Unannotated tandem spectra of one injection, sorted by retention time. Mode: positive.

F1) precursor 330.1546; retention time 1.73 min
(73.066, 0.033) / (145.066, 0.056) / (186.084, 0.314) / (187.058, 0.054) / (207.015, 1.000) / (213.072, 0.047) / (258.133, 0.034) / (266.992, 0.092) / (269.327, 0.068) / (270.144, 0.079) / (270.963, 0.033) / (272.146, 0.116) / (312.099, 0.093) / (313.120, 0.377)

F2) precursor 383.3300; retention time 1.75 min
(157.101, 0.047) / (163.089, 0.034) / (191.061, 0.036) / (197.156, 0.037) / (243.214, 0.033) / (247.132, 0.087) / (253.121, 0.047) / (257.218, 0.036) / (284.814, 0.460) / (323.103, 0.062) / (337.258, 0.048) / (347.252, 0.051) / (365.009, 1.000) / (366.228, 0.085)

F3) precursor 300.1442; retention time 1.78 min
(106.066, 0.048) / (165.036, 0.070) / (168.050, 0.062) / (187.108, 0.042) / (199.885, 0.040) / (202.098, 0.044) / (220.966, 0.041) / (240.046, 0.146) / (240.897, 0.164) / (258.216, 0.057) / (265.149, 0.183) / (268.167, 0.145) / (282.204, 0.759) / (283.016, 1.000)

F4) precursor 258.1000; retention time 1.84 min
(99.013, 0.550) / (112.104, 0.081) / (155.954, 0.101) / (160.178, 0.075) / (171.048, 0.088) / (198.225, 0.068) / (212.241, 0.111) / (213.220, 0.073) / (224.132, 0.068) / (230.289, 0.090) / (231.070, 0.065) / (238.957, 0.103) / (240.251, 0.635) / (241.099, 1.000)

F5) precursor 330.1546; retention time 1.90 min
(145.046, 0.065) / (186.106, 0.193) / (188.182, 0.055) / (207.104, 1.000) / (244.908, 0.056) / (255.293, 0.050) / (258.270, 0.046) / (268.189, 0.082) / (284.173, 0.078) / (288.293, 0.045) / (294.339, 0.060) / (312.249, 0.136) / (313.226, 0.245) / (330.158, 0.963)

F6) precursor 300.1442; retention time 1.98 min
(164.850, 0.124) / (168.181, 0.071) / (179.093, 0.085) / (212.092, 0.117) / (237.159, 0.089) / (239.285, 0.089) / (241.066, 0.129) / (243.259, 0.082) / (254.274, 0.144) / (255.118, 0.102) / (281.118, 0.075) / (282.206, 0.473) / (283.088, 1.000) / (283.788, 0.071)

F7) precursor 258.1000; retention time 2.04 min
(85.034, 0.121) / (96.991, 0.086) / (98.901, 0.424) / (124.845, 0.081) / (180.112, 0.144) / (183.062, 0.090) / (198.112, 0.107) / (202.108, 0.127) / (216.160, 0.085) / (216.874, 0.222) / (221.921, 0.091) / (234.061, 0.131) / (240.196, 0.234) / (241.118, 1.000)

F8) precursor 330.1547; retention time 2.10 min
(145.193, 0.046) / (165.159, 0.065) / (186.084, 0.198) / (206.165, 0.067) / (207.109, 1.000) / (207.825, 0.042) / (258.080, 0.050) / (266.781, 0.054) / (269.214, 0.051) / (272.310, 0.091) / (284.200, 0.071) / (285.142, 0.065) / (312.248, 0.267) / (313.166, 0.213)

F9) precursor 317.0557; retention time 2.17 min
(219.231, 0.020) / (271.051, 1.000) / (271.934, 0.091) / (288.016, 0.023) / (289.104, 0.558) / (290.078, 0.040) / (299.084, 0.873) / (300.185, 0.026)

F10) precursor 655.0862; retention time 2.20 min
(281.054, 0.072) / (301.005, 0.037) / (339.071, 1.000) / (349.372, 0.036) / (376.991, 0.177) / (555.217, 0.063) / (577.076, 0.115) / (609.092, 0.315) / (610.039, 0.037) / (621.375, 0.036) / (622.988, 0.242) / (627.080, 0.080) / (637.221, 0.261) / (638.368, 0.057)

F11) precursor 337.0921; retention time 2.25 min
(137.029, 0.057) / (201.068, 0.076) / (236.979, 0.055) / (241.053, 0.059) / (253.083, 0.059) / (263.161, 0.093) / (277.136, 0.139) / (279.131, 0.052) / (291.242, 0.119) / (295.151, 0.091) / (301.173, 0.075) / (304.980, 0.064) / (308.668, 0.080) / (319.045, 1.000)

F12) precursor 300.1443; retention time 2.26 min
(171.123, 0.198) / (179.083, 0.141) / (204.966, 0.134) / (219.120, 0.327) / (223.172, 0.246) / (228.023, 0.130) / (237.069, 0.970) / (256.109, 0.412) / (268.130, 0.121) / (269.017, 0.845) / (272.207, 0.130) / (280.223, 0.137) / (282.123, 0.534) / (283.168, 1.000)

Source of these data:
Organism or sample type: Homo sapiens
Instrument: LTQ Velos ETD
Preparation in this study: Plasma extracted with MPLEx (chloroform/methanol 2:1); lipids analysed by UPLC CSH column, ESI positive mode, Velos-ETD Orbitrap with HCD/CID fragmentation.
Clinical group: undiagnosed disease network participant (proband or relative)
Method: LC-MS/MS lipidomics, positive mode
Material: blood plasma
Project: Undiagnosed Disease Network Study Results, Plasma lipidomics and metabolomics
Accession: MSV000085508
